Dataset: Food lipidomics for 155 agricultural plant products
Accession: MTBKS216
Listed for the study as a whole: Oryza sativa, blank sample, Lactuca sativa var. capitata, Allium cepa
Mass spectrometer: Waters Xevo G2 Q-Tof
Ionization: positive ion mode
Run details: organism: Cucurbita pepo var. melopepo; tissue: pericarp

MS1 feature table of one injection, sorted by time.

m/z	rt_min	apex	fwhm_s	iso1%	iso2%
801.563	3.18	2.7e2	6	-	-
807.529	3.20	1.3e3	7	-	-
433.799	3.20	5.5e2	9	-	-
338.268	3.20	5.3e2	12	-	-
718.501	3.20	3.3e2	7	-	-
830.593	3.20	2.9e2	10	-	-
787.556	3.22	7.2e2	5	-	-
190.959	3.22	6.9e2	38	-	-
683.463	3.22	5.5e2	6	-	-
782.531	3.22	3.8e2	12	-	-
142.027	3.24	8.4e2	5	-	-
780.535	3.24	8.4e2	6	-	-
779.507	3.24	7.1e2	10	-	-
589.488	3.24	5.3e2	9	-	-
741.507	3.24	5.2e2	9	-	-
643.445	3.24	3.0e2	13	-	-
701.476	3.27	6.3e2	10	-	-
139.149	3.27	5.8e2	6	-	-
688.483	3.27	3.4e2	9	-	-
598.414	3.29	1.0e3	6	-	-
791.554	3.29	4.0e2	9	-	-
411.367	3.29	3.2e2	10	-	-
335.262	3.32	1.2e3	16	-	-
730.503	3.32	9.0e2	9	-	-
170.128	3.32	7.7e2	7	-	-
582.421	3.32	4.5e2	13	-	-
809.554	3.34	7.1e2	6	-	-
171.147	3.34	5.3e2	9	-	-
757.513	3.37	7.9e2	12	-	-
813.583	3.37	7.4e2	6	-	-
798.557	3.37	7.3e2	6	-	-
611.461	3.37	3.9e2	9	-	-
796.533	3.37	3.0e2	11	-	-
147.932	3.41	9.8e2	13	-	-
1092.942	3.41	5.4e2	10	-	-
1310.762	3.43	8.0e2	9	-	-
714.509	3.43	5.8e2	12	-	-
170.132	3.43	5.2e2	18	-	-
413.798	3.44	1.4e3	16	-	-
203.177	3.44	8.8e2	7	-	-
1310.955	3.44	8.3e2	7	-	-
476.363	3.44	5.7e2	7	-	-
414.298	3.46	1.2e3	13	-	-
189.163	3.46	1.0e3	11	-	-
615.417	3.46	4.5e2	15	-	-
319.233	3.46	2.7e2	16	-	-
714.505	3.50	6.6e2	13	-	-
800.563	3.50	4.6e2	11	-	-
809.534	3.53	3.3e2	11	-	-
1437.992	3.64	6.7e2	15	-	-
188.955	3.68	6.7e2	18	-	-
1446.989	3.68	4.0e2	26	-	-
149.931	3.71	7.9e2	28	-	-
806.551	3.74	1.0e3	11	-	-
1503.031	3.78	6.8e2	11	-	-
1560.113	3.82	6.5e2	7	-	-
712.503	3.86	1.1e3	22	-	-
807.573	3.86	1.1e3	13	-	-
1501.052	3.86	3.4e2	19	-	-
424.788	3.89	1.3e3	11	-	-
808.567	3.89	1.0e3	10	-	-
1518.099	3.96	1.3e3	19	-	-
864.450	3.96	4.3e2	15	-	-
1446.029	4.00	1.3e3	15	68	-
1499.077	4.00	1.1e3	15	-	-
1483.057	4.00	7.1e2	15	-	-
699.501	4.00	5.2e2	11	-	-
761.545	4.00	5.2e2	13	-	-
1458.064	4.03	8.0e2	26	-	-
1457.064	4.03	4.8e2	11	-	-
392.775	4.11	1.0e3	7	-	-
587.506	4.11	8.3e2	11	-	-
793.577	4.11	8.1e2	19	-	-
147.928	4.11	7.9e2	13	-	-
1515.155	4.14	1.2e3	17	-	-
188.957	4.14	8.8e2	44	-	-
904.579	4.14	8.0e2	15	-	-
758.848	4.14	6.8e2	19	-	-
879.672	4.14	6.0e2	10	76	-
949.591	4.21	6.0e2	15	-	-
763.566	4.21	5.3e2	13	-	-
738.497	4.21	5.0e2	13	-	-
1460.083	4.21	4.4e2	13	-	-
919.553	4.24	1.0e3	13	-	-
391.279	4.24	8.2e2	21	-	-
912.670	4.24	4.8e2	17	-	-
414.804	4.24	3.8e2	19	-	-
170.128	4.28	6.3e2	7	-	-
1494.089	4.32	8.8e2	15	-	-
552.433	4.35	6.2e2	21	-	-
904.552	4.39	4.3e2	11	-	-
759.468	4.39	3.9e2	15	-	-
167.036	4.39	3.6e2	11	-	-
606.505	4.46	1.3e3	17	-	-
965.571	4.46	1.1e3	7	-	-
922.504	4.49	6.3e2	9	-	-
868.645	4.49	5.1e2	13	-	-
840.655	4.53	1.4e3	9	-	-
629.553	4.53	1.4e3	10	-	-
783.599	4.53	5.8e2	10	-	-
688.480	4.57	7.3e2	13	-	-
896.664	4.57	7.1e2	13	-	-
170.126	4.57	6.2e2	16	-	-
413.795	4.57	2.7e2	12	-	-
730.554	4.57	2.6e2	10	-	-
713.501	4.60	2.8e2	14	-	-
808.584	4.63	1.1e3	13	-	-
149.020	4.63	5.7e2	10	-	-
188.961	4.63	5.4e2	13	-	-
573.501	4.63	3.2e2	10	-	-
170.132	4.65	9.2e2	11	-	-
967.530	4.65	3.7e2	10	-	-
828.588	4.67	6.1e2	15	-	-
732.573	4.67	5.1e2	17	-	-
905.583	4.69	7.4e2	13	-	-
969.650	4.69	6.9e2	5	-	-
905.561	4.72	1.1e3	18	-	-
966.576	4.72	2.9e2	12	-	-
705.520	4.74	4.6e2	15	-	-
887.551	4.74	4.3e2	7	-	-
963.585	4.74	2.8e2	23	-	-
773.579	4.78	1.1e3	10	-	-
207.162	4.78	3.4e2	8	-	-
621.540	4.81	1.3e3	17	-	-
637.557	4.81	7.5e2	8	-	-
551.421	4.81	6.9e2	22	-	-
796.589	4.81	6.0e2	8	-	-
812.504	4.81	4.6e2	15	-	-
870.683	4.81	3.7e2	14	-	-
755.549	4.81	3.5e2	9	-	-
391.276	4.84	1.2e3	8	-	-
570.437	4.84	8.8e2	15	-	-
618.507	4.84	8.6e2	6	-	-
816.561	4.84	6.3e2	11	-	-
167.033	4.84	4.0e2	11	-	-
445.363	4.84	3.9e2	11	-	-
576.505	4.84	3.8e2	13	-	-
712.487	4.84	3.2e2	13	-	-
190.956	4.88	6.3e2	25	-	-
188.960	4.88	5.2e2	8	-	-
854.626	4.88	2.5e2	8	-	-
904.571	4.90	7.4e2	10	-	-
149.024	4.90	7.1e2	11	-	-
871.656	4.90	3.4e2	4	-	-
569.431	4.92	9.5e2	7	-	-
746.568	4.92	7.8e2	7	-	-
896.675	4.92	4.9e2	10	-	-
811.618	4.92	4.1e2	8	-	-
949.580	4.92	3.8e2	11	-	-
864.571	4.92	3.7e2	12	-	-
549.498	4.92	2.5e2	8	-	-
170.130	4.93	7.3e2	26	-	-
755.563	4.93	5.8e2	12	-	-
722.609	4.93	3.4e2	6	-	-
800.668	4.94	1.2e3	4	-	-
791.630	4.94	4.0e2	11	-	-
817.587	4.94	2.8e2	15	-	-
779.528	4.96	1.1e3	6	-	-
924.695	4.96	4.6e2	10	-	-
553.450	4.96	4.4e2	5	-	-
998.715	4.97	1.1e3	6	-	-
641.540	4.97	8.0e2	6	-	-
799.619	4.97	3.4e2	12	-	-
922.713	4.99	8.9e2	8	-	-
647.549	4.99	4.6e2	5	-	-
716.509	4.99	3.3e2	14	-	-
781.561	5.01	8.8e2	22	-	-
279.161	5.01	6.9e2	8	-	-
810.600	5.01	5.0e2	10	-	-
167.036	5.01	4.5e2	8	-	-
1021.665	5.01	4.4e2	7	-	-
431.391	5.01	2.6e2	7	-	-
666.469	5.04	3.3e2	7	-	-
171.149	5.04	3.1e2	21	-	-
611.465	5.07	8.7e2	7	-	-
680.581	5.07	7.3e2	7	-	-
912.533	5.07	4.4e2	7	46	-
844.619	5.09	1.2e3	9	-	-
845.620	5.09	1.0e3	10	-	-
926.532	5.09	6.6e2	6	-	-
925.548	5.09	6.5e2	9	-	-
598.437	5.09	4.1e2	12	53	-
550.414	5.09	3.8e2	13	-	-
779.542	5.11	1.0e3	11	-	-
569.438	5.11	8.9e2	18	-	-
624.568	5.11	8.3e2	10	-	-
666.558	5.11	6.1e2	7	-	-
392.287	5.11	3.2e2	5	-	-
804.641	5.15	9.7e2	7	-	-
1550.149	5.18	1.2e3	6	-	-
991.754	5.18	9.9e2	6	-	-
671.584	5.20	3.2e2	12	-	-
1465.992	5.20	2.7e2	8	-	-
1068.767	5.20	2.4e2	9	-	-
952.595	5.25	1.1e3	25	-	-
572.454	5.25	5.2e2	12	-	-
771.580	5.25	3.8e2	18	-	-
661.549	5.25	2.8e2	9	-	-
659.597	5.29	5.4e2	9	-	-
781.562	5.32	5.9e2	29	-	-
